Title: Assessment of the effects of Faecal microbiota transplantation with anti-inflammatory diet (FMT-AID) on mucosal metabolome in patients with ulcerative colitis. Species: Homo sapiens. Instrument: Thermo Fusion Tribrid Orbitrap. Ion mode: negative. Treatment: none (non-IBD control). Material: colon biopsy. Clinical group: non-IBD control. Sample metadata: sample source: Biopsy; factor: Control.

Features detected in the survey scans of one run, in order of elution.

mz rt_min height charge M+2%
329.1356 7.77 7.9e3 - -
270.0960 7.80 9.8e4 - -
257.0344 7.80 7.5e4 - -
263.0514 7.80 7.0e4 - -
111.0813 7.80 6.3e4 - -
345.1191 7.80 4.4e4 - -
321.1457 7.80 2.9e4 - -
325.0219 7.80 2.7e4 - -
299.1137 7.80 2.6e4 - -
189.0768 7.80 2.4e4 - -
164.0352 7.80 2.3e4 - -
302.0339 7.80 2.0e4 - -
287.0860 7.80 1.9e4 - -
331.0389 7.80 1.9e4 - -
332.0665 7.80 1.8e4 - -
188.0353 7.80 1.6e4 - -
276.0878 7.80 1.0e4 - -
250.0723 7.80 8.3e3 - -
196.0615 7.80 7.9e3 - -
285.0979 7.80 6.8e3 - -
88.0119 7.80 6.5e3 - -
205.0870 7.80 6.2e3 - -
138.0195 7.83 8.1e4 - -
449.2042 7.83 4.1e4 - -
559.2974 7.83 1.8e4 - -
338.0835 7.83 1.5e4 - -
243.0777 7.83 1.4e4 - -
373.1140 7.83 9.9e3 - -
731.3478 7.83 8.9e3 - -
173.1183 7.83 7.1e3 - -
90.9939 7.86 4.0e4 - -
291.1451 7.86 1.7e4 - -
340.1879 7.86 1.6e4 - -
255.1351 7.86 1.4e4 - -
245.1032 7.86 1.2e4 - -
238.0722 7.86 1.0e4 - -
271.1301 7.86 9.5e3 - -
217.1082 7.89 6.7e4 - -
393.1093 7.89 1.5e4 - -
375.1200 7.89 1.2e4 - -
244.1191 7.89 1.0e4 - -
299.9244 7.89 8.0e3 - -
275.1039 7.92 9.4e4 - -
364.1251 7.92 3.1e4 - -
910.4901 7.92 2.2e4 - -
205.0718 7.92 1.9e4 - -
138.9801 7.92 1.4e4 - -
281.1033 7.92 1.4e4 - -
228.0878 7.92 8.8e3 - -
200.9863 7.92 6.7e3 - -
91.0060 7.95 3.8e4 - -
313.1296 7.95 2.6e4 - -
271.0677 7.95 2.2e4 - -
348.1302 7.95 1.9e4 - -
243.0333 7.95 1.7e4 - -
603.3241 7.95 1.7e4 - -
254.9391 7.95 1.2e4 - -
174.0560 7.95 1.1e4 - -
349.9068 7.95 1.1e4 - -
115.0763 7.95 8.8e3 - -
117.9248 7.95 8.4e3 - -
137.0355 7.95 7.5e3 - -
248.0177 7.95 7.3e3 - -
304.0804 7.98 6.8e4 - -
263.1138 7.98 2.2e4 - -
229.1082 7.98 1.7e4 - -
462.1919 7.98 1.6e4 - -
258.0205 7.98 1.5e4 - -
359.1349 7.98 1.4e4 - -
261.0358 7.98 1.4e4 - -
347.1250 7.98 1.3e4 - -
255.0188 7.98 1.2e4 - -
257.1033 7.98 9.3e3 - -
290.1035 7.98 8.0e3 - -
100.9353 7.98 5.8e3 - -
127.0763 8.01 8.6e4 - -
239.0538 8.01 4.5e4 - -
258.0985 8.01 2.6e4 - -
89.0258 8.01 1.6e4 - -
387.1202 8.01 1.3e4 - -
455.0975 8.01 9.7e3 - -
289.8856 8.01 8.8e3 - -
303.2330 8.01 8.4e3 - -
232.9351 8.01 7.7e3 - -
214.1085 8.01 7.6e3 - -
339.0658 8.01 7.4e3 - -
268.0840 8.01 6.8e3 - -
168.0302 8.04 3.8e4 - -
269.1033 8.04 2.6e4 - -
171.0121 8.04 1.5e4 - -
300.9024 8.04 1.0e4 - -
213.0752 8.04 9.7e3 - -
248.0726 8.04 9.5e3 - -
172.9579 8.04 9.4e3 - -
301.1196 8.04 8.8e3 - -
285.1458 8.04 7.2e3 - -
227.0926 8.07 7.1e4 - -
164.0433 8.07 2.3e4 - -
177.0557 8.07 2.1e4 - -
231.0275 8.07 1.9e4 - -
306.0767 8.07 1.5e4 - -
292.0829 8.07 9.8e3 - -
361.1045 8.07 9.6e3 - -
260.0930 8.07 9.3e3 - -
262.0724 8.07 9.3e3 - -
246.9365 8.07 6.3e3 - -
217.1082 8.10 5.6e4 - -
214.0511 8.10 2.4e4 - -
723.4025 8.10 2.3e4 - -
218.0824 8.10 1.7e4 - -
253.1447 8.10 1.0e4 - -
270.9710 8.10 8.5e3 - -
181.0506 8.10 8.2e3 - -
275.1138 8.10 7.2e3 - -
233.0671 8.10 6.8e3 - -
91.0130 8.13 3.6e4 - -
287.1403 8.13 1.7e4 - -
90.9959 8.13 1.7e4 - -
476.1710 8.13 1.4e4 - -
275.1502 8.13 7.4e3 - -
151.0260 8.13 6.8e3 - -
576.8644 8.13 6.6e3 - -
360.1301 8.16 9.6e4 1 -
387.1663 8.16 7.5e4 1 -
185.0819 8.16 5.6e4 - -
498.2347 8.16 2.5e4 - -
200.1292 8.16 2.3e4 - -
487.2411 8.16 1.8e4 - -
396.0516 8.16 1.7e4 - -
461.1820 8.16 1.6e4 - -
385.1506 8.16 1.6e4 - -
411.1275 8.16 1.1e4 - -
223.0725 8.16 9.1e3 - -
377.1359 8.16 8.8e3 - -
198.0408 8.16 8.5e3 - -
247.0647 8.16 8.5e3 - -
593.1615 8.16 8.2e3 - -
172.0615 8.16 6.1e3 - -
176.9521 8.16 6.0e3 - -
156.1029 8.19 8.3e4 - -
767.4289 8.19 4.3e4 - -
273.0883 8.19 3.6e4 - -
268.0803 8.19 2.8e4 - -
343.1523 8.19 2.3e4 - -
343.1499 8.19 2.1e4 - -
341.1245 8.19 1.0e4 - -
102.9377 8.19 6.4e3 - -
373.1407 8.21 5.6e4 - -
157.0869 8.21 4.8e4 - -
227.0827 8.21 1.7e4 - -
266.1036 8.21 1.4e4 - -
199.0070 8.21 1.1e4 - -
163.0611 8.21 1.1e4 - -
285.0706 8.21 9.7e3 - -
230.1035 8.21 9.0e3 - -
297.1451 8.21 7.9e3 - -
317.1144 8.24 6.4e4 1 -
811.4552 8.24 5.2e4 - -
173.5382 8.24 3.5e4 - -
420.1601 8.24 1.7e4 - -
273.1247 8.24 1.3e4 - -
130.9287 8.24 1.0e4 - -
112.9878 8.24 1.0e4 - -
254.0726 8.24 7.1e3 - -
190.0873 8.27 5.0e4 - -
305.1608 8.27 2.9e4 - -
241.1083 8.27 2.7e4 - -
230.0824 8.27 2.2e4 - -
302.0647 8.27 2.1e4 - -
268.9548 8.27 9.7e3 - -
166.0145 8.27 9.3e3 - -
259.0102 8.27 8.8e3 - -
193.0982 8.27 8.8e3 - -
279.0811 8.27 8.6e3 - -
240.0808 8.27 6.1e3 - -
193.0506 8.30 1.1e5 - -
359.1349 8.30 8.7e4 - -
189.1132 8.30 7.4e4 - -
855.4817 8.30 6.8e4 1 -
313.1295 8.30 3.9e4 - -
319.1301 8.30 3.4e4 - -
349.1062 8.30 1.6e4 - -
149.0607 8.30 1.4e4 - -
173.9947 8.30 1.1e4 - -
210.0409 8.30 8.9e3 - -
287.1502 8.30 7.7e3 - -
116.9143 8.30 7.2e3 - -
203.9950 8.30 7.0e3 - -
197.0819 8.33 5.8e4 - -
153.0920 8.33 2.3e4 - -
150.0018 8.33 2.0e4 - -
167.1077 8.33 1.9e4 - -
321.1245 8.33 1.9e4 - -
93.0344 8.33 1.8e4 - -
205.0119 8.33 1.8e4 - -
226.1085 8.33 1.7e4 - -
231.1239 8.36 8.2e4 1 -
589.3036 8.36 7.1e4 1 -
899.5080 8.36 6.4e4 - -
422.1757 8.36 6.3e4 - -
